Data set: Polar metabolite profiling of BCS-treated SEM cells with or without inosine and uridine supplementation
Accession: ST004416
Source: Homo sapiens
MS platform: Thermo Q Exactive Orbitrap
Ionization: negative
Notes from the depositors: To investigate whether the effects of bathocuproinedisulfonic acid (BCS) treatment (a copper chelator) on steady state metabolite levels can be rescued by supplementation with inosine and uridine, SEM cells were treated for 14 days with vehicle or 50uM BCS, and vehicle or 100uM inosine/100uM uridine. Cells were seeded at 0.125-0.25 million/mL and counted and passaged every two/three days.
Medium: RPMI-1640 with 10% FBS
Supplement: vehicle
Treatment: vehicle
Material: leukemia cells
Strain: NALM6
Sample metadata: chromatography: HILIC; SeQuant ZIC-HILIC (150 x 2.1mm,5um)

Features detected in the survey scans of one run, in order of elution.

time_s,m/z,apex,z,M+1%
547,126.021,3.5e5,-,-
547,364.057,3.0e5,-,-
547,481.039,2.8e5,-,-
547,146.983,2.3e5,-,-
547,804.092,2.2e5,-,-
547,199.171,1.2e5,-,-
548,345.023,1.0e6,-,-
548,275.041,9.5e5,-,-
548,191.057,1.7e5,-,-
548,238.979,1.7e5,-,-
548,351.038,1.7e5,-,-
548,259.046,1.4e5,-,-
548,406.043,1.3e5,-,-
549,175.088,6.3e5,-,-
549,564.964,5.7e5,-,-
549,364.991,5.1e5,-,-
549,353.053,4.3e5,-,-
549,567.065,3.9e5,-,-
549,409.008,3.8e5,-,-
549,583.025,3.5e5,-,-
549,383.064,3.4e5,-,-
549,541.085,3.2e5,-,-
549,585.076,3.1e5,-,-
549,395.028,2.1e5,-,-
549,129.039,1.7e5,-,-
550,365.053,1.1e6,-,-
550,168.992,9.8e5,-,-
550,613.142,5.6e5,-,-
550,335.043,5.3e5,-,-
550,586.992,4.9e5,-,-
550,129.015,4.5e5,-,-
550,183.972,4.1e5,-,-
550,601.035,3.1e5,-,-
550,341.062,2.6e5,-,-
550,359.062,2.6e5,-,-
550,129.059,2.6e5,-,-
550,487.020,2.4e5,-,-
550,367.974,2.2e5,-,-
550,161.047,1.5e5,-,-
551,379.028,1.5e6,1,12
551,253.050,6.3e5,-,-
551,147.025,5.9e5,-,-
551,382.965,2.8e5,-,-
551,191.004,2.0e5,-,-
551,313.005,2.0e5,-,-
551,465.069,1.8e5,-,-
551,173.027,1.7e5,-,-
551,111.021,1.7e5,-,-
551,154.982,1.6e5,-,-
551,129.010,1.3e5,-,-
551,91.022,9.9e4,-,-
552,294.993,2.7e5,-,-
552,382.052,2.4e5,-,-
552,521.992,1.6e5,-,-
552,406.992,1.6e5,-,-
554,88.012,1.1e6,-,-
554,405.029,5.9e5,-,-
554,231.051,4.7e5,-,-
554,227.961,3.6e5,-,-
554,559.097,3.4e5,-,-
554,216.020,2.5e5,-,-
554,202.073,2.1e5,-,-
554,147.020,1.8e5,-,-
554,393.981,1.6e5,-,-
554,427.029,1.5e5,-,-
555,175.019,5.1e5,-,-
555,191.032,3.9e5,-,-
555,281.028,3.6e5,-,-
555,175.089,2.5e5,-,-
555,128.983,2.5e5,-,-
555,653.052,2.0e5,-,-
555,299.038,2.0e5,-,-
555,539.001,2.0e5,-,-
555,503.195,1.8e5,-,-
555,194.028,1.7e5,-,-
555,191.048,1.4e5,-,-
555,199.992,1.4e5,-,-
555,102.263,1.4e5,-,-
556,191.012,1.0e6,-,-
556,393.037,8.0e5,-,-
556,73.029,6.9e5,-,-
556,599.020,6.8e5,-,-
556,461.024,3.4e5,-,-
556,147.039,2.9e5,-,-
556,755.079,2.8e5,-,-
556,129.060,2.4e5,-,-
556,251.017,2.4e5,-,-
556,191.006,2.3e5,-,-
556,147.043,1.9e5,-,-
556,96.009,1.5e5,-,-
557,425.003,1.7e6,1,18
557,423.039,1.2e6,-,-
557,343.028,5.7e5,-,-
557,479.085,3.9e5,-,-
557,539.068,3.5e5,-,-
557,605.002,2.0e5,-,-
557,602.074,1.8e5,-,-
557,143.109,1.7e5,-,-
557,301.018,1.6e5,-,-
558,131.000,1.6e6,-,-
